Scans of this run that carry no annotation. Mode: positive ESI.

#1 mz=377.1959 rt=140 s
295.1940 [100]
256.9635 [43]
377.1982 [24]
336.2207 [10]
313.2014 [9]

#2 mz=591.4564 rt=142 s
591.4590 [100]
573.4351 [20]
574.4554 [9]
59.0655 [5]
589.5939 [5]
555.4272 [4]
531.2655 [4]
339.2531 [4]
490.2189 [4]
319.2421 [3]
555.3342 [2]
427.0263 [2]
419.3684 [2]
573.4636 [2]
195.0391 [1]
171.1046 [1]
556.4467 [1]
545.4608 [1]

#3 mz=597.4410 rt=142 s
597.4426 [100]
579.4858 [54]
537.1904 [54]
561.4868 [53]
537.2280 [25]
543.4678 [23]
403.1924 [15]
524.3715 [11]
195.0337 [10]
524.3925 [6]
59.0676 [4]

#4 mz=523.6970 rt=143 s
184.0730 [100]
506.3636 [68]
505.4236 [41]
487.4108 [12]
469.4081 [11]
104.1076 [10]
407.3913 [10]
447.2871 [6]
521.8154 [6]

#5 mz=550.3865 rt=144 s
550.3842 [100]
184.0731 [53]
491.2892 [13]
487.3091 [8]
532.3900 [4]
490.3296 [4]
490.2268 [4]
124.9968 [3]
207.0646 [2]

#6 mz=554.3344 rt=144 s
554.3333 [100]
104.1086 [18]
546.3423 [17]
459.1999 [16]
377.0886 [15]
355.0676 [14]
203.0067 [13]
513.3253 [11]
162.9516 [11]
447.2197 [10]
223.0619 [10]
262.0789 [9]
321.0305 [7]
371.0927 [6]
86.1014 [6]
341.9696 [6]
453.1916 [5]
433.1505 [5]
412.2077 [5]
266.9999 [4]
281.0480 [4]
524.7913 [4]
281.0673 [3]
494.1725 [2]
537.1967 [2]
536.2130 [2]
496.3420 [2]
309.1160 [1]

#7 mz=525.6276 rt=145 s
184.0739 [100]
507.3649 [49]
185.0766 [30]
104.1085 [24]
125.0005 [8]
105.1113 [6]
342.3092 [5]
523.7147 [5]
86.0981 [5]

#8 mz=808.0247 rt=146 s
546.3511 [100]
808.0323 [63]
487.2809 [35]
546.3912 [5]
104.1071 [5]

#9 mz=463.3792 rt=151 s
463.3785 [100]
403.2111 [64]
321.2102 [4]
321.2438 [4]
445.3736 [3]
403.2484 [3]

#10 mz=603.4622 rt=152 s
321.2106 [100]
603.4667 [85]
219.1748 [14]
339.2199 [8]
542.2253 [5]

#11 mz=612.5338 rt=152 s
577.4803 [100]
595.4927 [52]
559.4706 [36]
435.3478 [18]
279.2321 [12]
405.3741 [12]
391.3573 [12]
421.3689 [6]
403.3598 [6]
541.4645 [6]
297.2393 [5]
315.2578 [5]
375.3652 [4]

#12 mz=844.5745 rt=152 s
844.5721 [100]
650.4434 [14]
826.5220 [7]
826.4409 [4]
651.8389 [4]
784.3544 [2]
650.4315 [2]
506.2987 [2]
184.0875 [2]
184.0755 [1]
562.3149 [1]

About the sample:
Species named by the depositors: Homo sapiens/Rattus norvegicus
Study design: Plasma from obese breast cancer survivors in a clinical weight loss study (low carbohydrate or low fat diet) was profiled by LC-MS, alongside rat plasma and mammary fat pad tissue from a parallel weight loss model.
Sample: method: QTOF positive mode
Project: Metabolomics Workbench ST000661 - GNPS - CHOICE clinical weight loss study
